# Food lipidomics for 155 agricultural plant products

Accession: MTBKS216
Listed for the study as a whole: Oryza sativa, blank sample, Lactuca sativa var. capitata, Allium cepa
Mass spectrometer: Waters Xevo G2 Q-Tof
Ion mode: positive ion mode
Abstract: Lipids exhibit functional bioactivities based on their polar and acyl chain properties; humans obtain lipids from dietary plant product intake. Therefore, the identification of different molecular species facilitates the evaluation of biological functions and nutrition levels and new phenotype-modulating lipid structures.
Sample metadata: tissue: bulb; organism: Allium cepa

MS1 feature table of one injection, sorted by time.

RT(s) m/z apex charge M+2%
742 573.464 4.0e2 - -
742 690.515 4.0e2 - -
742 392.288 4.7e2 - -
742 693.452 3.2e2 - -
742 111.093 2.6e2 - -
743 427.372 3.7e2 - -
743 167.039 3.2e2 - -
743 338.345 3.8e2 - -
744 167.031 3.9e2 - -
744 710.469 3.6e2 - -
745 149.024 9.3e2 - -
745 118.086 3.3e2 - -
745 691.503 3.1e2 - -
745 111.092 3.8e2 - -
746 279.158 3.8e2 - -
746 279.163 4.1e2 - -
747 690.508 4.1e2 - -
747 129.102 7.9e2 - -
747 688.489 7.2e2 1 -
747 392.290 4.2e2 - -
747 125.106 2.9e2 - -
748 690.494 5.0e2 - -
748 167.034 4.5e2 - -
748 171.149 3.8e2 - -
749 156.114 3.0e2 - -
749 199.166 4.5e2 - -
749 129.106 3.5e2 - -
749 207.162 2.9e2 - -
750 279.159 5.5e2 - -
750 241.204 5.5e2 - -
750 689.516 2.7e2 - -
750 712.482 2.6e2 - -
750 225.184 4.1e2 - -
750 169.133 2.8e2 - -
750 391.295 6.4e2 - -
750 199.171 4.5e2 - -
750 413.249 3.8e2 - -
750 167.042 2.6e2 - -
751 714.508 4.0e2 - -
751 167.039 4.0e2 - -
751 118.086 3.5e2 - -
752 279.165 3.4e2 - -
752 689.495 3.1e2 - -
752 207.163 2.8e2 - -
752 167.031 7.5e2 - -
753 689.480 3.1e2 - -
753 111.112 3.0e2 - -
753 158.155 3.6e2 - -
753 392.287 4.1e2 - -
754 413.268 3.9e2 - -
755 195.128 5.5e2 - -
755 139.122 3.7e2 - -
755 130.047 3.0e2 - -
755 190.957 8.2e2 - -
755 169.133 3.8e2 - -
755 167.037 3.1e2 - -
756 713.495 3.1e2 1 -
756 118.089 3.2e2 - -
757 171.152 3.1e2 - -
757 190.959 8.0e2 - -
757 149.022 7.0e2 - -
757 712.494 5.0e2 - -
758 392.292 3.2e2 - -
758 690.507 7.4e2 1 -
758 279.156 5.6e2 - -
759 719.448 5.5e2 - -
759 171.148 5.0e2 - -
759 693.437 2.7e2 - -
759 190.959 9.8e2 - -
759 167.035 3.5e2 - -
759 710.481 3.3e2 - -
760 149.025 6.3e2 - -
760 712.490 3.4e2 - -
760 715.422 3.3e2 - -
760 714.509 2.8e2 - -
761 171.151 2.6e2 - -
761 391.286 9.2e2 - -
761 241.202 3.7e2 2 -
761 690.497 6.2e2 - -
761 711.485 2.8e2 - -
761 170.130 9.0e2 - -
761 207.163 7.3e2 - -
761 171.136 2.9e2 - -
762 671.459 3.8e2 - -
763 689.485 3.9e2 - -
763 695.467 3.9e2 - -
764 693.442 4.8e2 - -
764 239.147 3.3e2 - -
765 391.287 7.4e2 - -
765 693.454 6.1e2 - -
765 167.035 2.9e2 - -
765 392.283 5.3e2 - -
765 691.496 3.2e2 - -
765 692.510 2.8e2 - -
765 694.446 2.7e2 - -
766 241.203 7.5e2 - -
766 171.144 3.8e2 - -
766 689.491 4.2e2 - -
766 171.152 3.0e2 - -
766 170.132 9.2e2 - -
766 118.085 5.5e2 - -
766 207.151 7.4e2 - -
766 716.527 3.3e2 - -
766 149.026 2.8e2 - -
767 573.491 5.0e2 - -
767 129.103 4.1e2 - -
767 714.516 3.8e2 - -
767 711.476 2.7e2 - -
767 197.044 2.6e2 - -
767 690.509 8.2e2 - -
767 169.138 5.0e2 - -
768 129.101 3.5e2 - -
768 215.022 2.7e2 - -
769 197.037 3.3e2 - -
769 695.444 2.9e2 - -
769 710.479 6.6e2 - -
770 712.485 5.4e2 - -
770 241.192 4.1e2 - -
770 118.088 5.0e2 - -
770 671.478 2.8e2 - -
770 691.478 2.6e2 - -
770 714.504 5.1e2 1 -
771 693.457 5.1e2 - -
771 144.987 3.2e2 - -
771 712.497 6.1e2 - -
772 710.469 5.6e2 - -
772 139.048 2.8e2 - -
772 671.452 2.8e2 - -
773 689.494 6.4e2 - -
773 195.117 3.1e2 - -
773 691.498 3.0e2 - -
773 171.142 9.5e2 - -
773 188.955 8.5e2 - -
774 149.025 4.8e2 - -
775 186.043 9.5e2 - -
775 712.485 5.3e2 - -
775 573.488 3.3e2 - -
775 207.155 2.9e2 - -
776 149.022 3.5e2 - -
776 167.017 3.1e2 - -
776 716.533 3.0e2 - -
777 689.498 4.1e2 - -
777 167.013 2.9e2 - -
777 690.518 3.0e2 - -
778 170.129 6.4e2 - -
778 118.086 4.6e2 - -
778 171.140 2.6e2 - -
778 688.492 8.2e2 - -
778 171.150 3.5e2 - -
778 219.091 2.7e2 - -
779 186.046 6.4e2 - -
779 713.490 2.9e2 - -
779 149.935 5.3e2 - -
780 200.056 5.3e2 - -
780 149.024 3.5e2 - -
780 186.044 5.4e2 - -
780 170.133 4.6e2 - -
780 241.203 3.1e2 - -
780 190.959 8.2e2 - -
780 200.062 5.1e2 - -
780 118.083 3.3e2 - -
781 170.124 2.8e2 - -
782 710.484 3.5e2 - -
782 714.514 3.4e2 - -
782 219.088 3.7e2 - -
782 689.494 3.6e2 - -
783 186.039 4.2e2 - -
783 181.027 3.0e2 - -
784 171.147 5.4e2 - -
784 190.954 8.9e2 - -
784 170.130 5.7e2 - -
785 140.006 3.1e2 - -
785 169.091 2.7e2 - -
785 712.490 2.6e2 - -
786 118.090 4.2e2 - -
787 690.529 3.0e2 - -
787 171.154 2.7e2 - -
788 188.958 8.0e2 - -
788 688.491 3.6e2 - -
788 190.960 6.4e2 - -
788 171.150 5.0e2 - -
789 186.048 3.2e2 - -
789 129.105 2.7e2 - -
789 167.015 2.7e2 - -
790 149.927 4.9e2 - -
790 197.005 5.6e2 - -
790 186.040 2.8e2 - -
790 170.128 5.6e2 - -
791 182.983 5.0e2 - -
791 155.973 3.9e2 - -
791 186.045 2.6e2 - -
791 155.977 3.6e2 - -
792 171.146 3.5e2 - -
792 197.001 3.7e2 - -
793 688.485 4.0e2 - -
793 241.195 3.1e2 - -
793 712.486 3.4e2 - -
794 196.997 3.9e2 - -
794 103.956 7.5e2 - -
794 170.131 5.0e2 - -
795 149.936 3.5e2 - -
795 188.962 8.6e2 - -
796 103.955 9.1e2 - -
796 196.998 4.3e2 - -
798 171.151 3.3e2 - -
799 170.128 5.0e2 - -
799 167.017 3.5e2 - -
799 197.003 5.2e2 - -
799 145.986 2.9e2 - -
800 190.960 7.7e2 - -
800 171.147 2.7e2 - -
800 182.988 2.7e2 - -
800 105.954 5.2e2 - -
800 688.480 4.9e2 - -
800 145.980 2.8e2 - -
801 118.090 3.1e2 - -
802 197.000 5.8e2 - -
802 196.994 3.5e2 - -
802 171.156 2.7e2 - -
802 118.088 5.7e2 - -
803 170.131 4.2e2 - -
803 139.051 2.9e2 - -
804 155.976 4.8e2 - -
804 258.118 3.3e2 - -
805 105.950 3.5e2 - -
806 171.150 4.8e2 - -
807 182.983 2.9e2 - -
807 188.957 7.3e2 - -
807 155.969 2.7e2 - -
808 197.002 5.0e2 - -
808 103.959 3.2e2 - -
808 149.025 2.6e2 - -
809 105.952 4.8e2 - -
809 170.131 3.1e2 - -
809 190.958 9.1e2 - -
810 391.281 3.0e2 - -
810 215.024 2.9e2 - -
811 190.950 3.3e2 - -
811 171.147 3.9e2 - -
812 118.084 4.5e2 - -
812 199.170 3.0e2 - -
812 182.980 3.2e2 - -
813 188.199 2.7e2 - -
813 103.953 6.0e2 - -
813 190.958 7.3e2 - -
815 188.953 4.0e2 - -
815 105.951 2.7e2 - -
815 129.105 2.8e2 - -
816 118.091 4.8e2 - -
817 171.149 3.4e2 - -
818 145.983 4.3e2 - -
818 391.279 3.1e2 - -
818 105.954 3.8e2 - -
819 170.128 8.0e2 - -
819 190.960 6.0e2 - -
819 129.102 2.8e2 - -
821 171.152 3.7e2 - -
822 139.046 4.6e2 - -
822 103.952 3.5e2 - -
823 190.956 5.7e2 - -
824 197.002 5.5e2 - -
825 147.926 6.3e2 - -
825 103.956 3.3e2 - -
825 182.984 4.7e2 - -
825 171.149 4.6e2 - -
826 196.992 5.5e2 - -
827 197.001 5.3e2 - -
827 139.048 3.4e2 - -
828 170.127 5.7e2 - -
829 147.931 8.8e2 - -
829 170.127 4.7e2 - -
830 118.087 4.6e2 - -
830 149.022 3.9e2 - -
830 171.155 4.3e2 - -
831 170.135 5.1e2 - -
831 103.956 4.3e2 - -
832 149.932 7.0e2 - -
834 197.002 3.9e2 - -
835 170.130 5.5e2 - -
835 118.086 7.4e2 - -
835 158.149 3.6e2 - -
835 241.203 3.0e2 - -
835 145.982 3.6e2 - -
836 188.959 8.2e2 - -
836 149.934 5.4e2 - -
837 190.960 6.4e2 - -
837 103.956 4.5e2 - -
838 155.975 3.7e2 - -
839 103.954 3.7e2 - -
839 171.146 2.8e2 - -
840 197.004 3.8e2 - -
841 170.131 6.4e2 - -
841 103.958 3.6e2 - -
841 190.953 6.0e2 - -
842 149.932 7.2e2 - -
843 155.974 3.6e2 - -
844 188.957 7.6e2 - -
844 171.143 4.1e2 - -
845 129.104 3.4e2 - -
845 207.158 2.9e2 - -
845 149.928 7.9e2 - -
845 171.155 2.8e2 - -
846 197.001 6.6e2 - -
846 103.956 4.1e2 - -
846 139.045 3.3e2 - -
847 149.933 7.8e2 - -
847 188.960 5.9e2 - -
847 170.129 5.0e2 - -
847 147.931 9.4e2 - -
848 188.957 5.9e2 - -
849 171.150 2.7e2 - -
849 197.001 3.2e2 - -
851 190.958 8.2e2 - -
852 149.933 8.7e2 - -
852 103.959 4.1e2 - -
852 155.974 4.1e2 - -
852 118.086 7.3e2 - -
853 197.001 5.0e2 - -
853 170.120 3.4e2 - -
853 103.953 4.1e2 - -
854 188.956 7.5e2 - -
854 188.964 4.2e2 - -
855 129.097 3.3e2 - -
855 197.005 8.9e2 - -
855 147.931 9.8e2 - -
856 196.998 3.2e2 - -
856 190.956 9.4e2 - -
856 182.985 5.3e2 - -
857 149.932 8.9e2 - -
857 118.088 9.5e2 - -
857 171.148 3.6e2 - -
857 138.076 3.1e2 - -
858 118.085 5.9e2 - -
858 103.957 3.1e2 - -
859 129.106 3.9e2 - -
859 149.026 2.9e2 - -
859 190.959 8.1e2 - -
860 188.958 8.3e2 - -
860 207.162 3.4e2 - -
862 196.998 5.1e2 - -
863 139.043 2.8e2 - -
864 197.002 3.6e2 - -
864 103.954 3.1e2 - -
865 149.025 2.8e2 - -
866 129.101 3.3e2 - -
866 118.086 5.0e2 - -
867 190.958 7.4e2 - -
867 182.988 3.6e2 - -
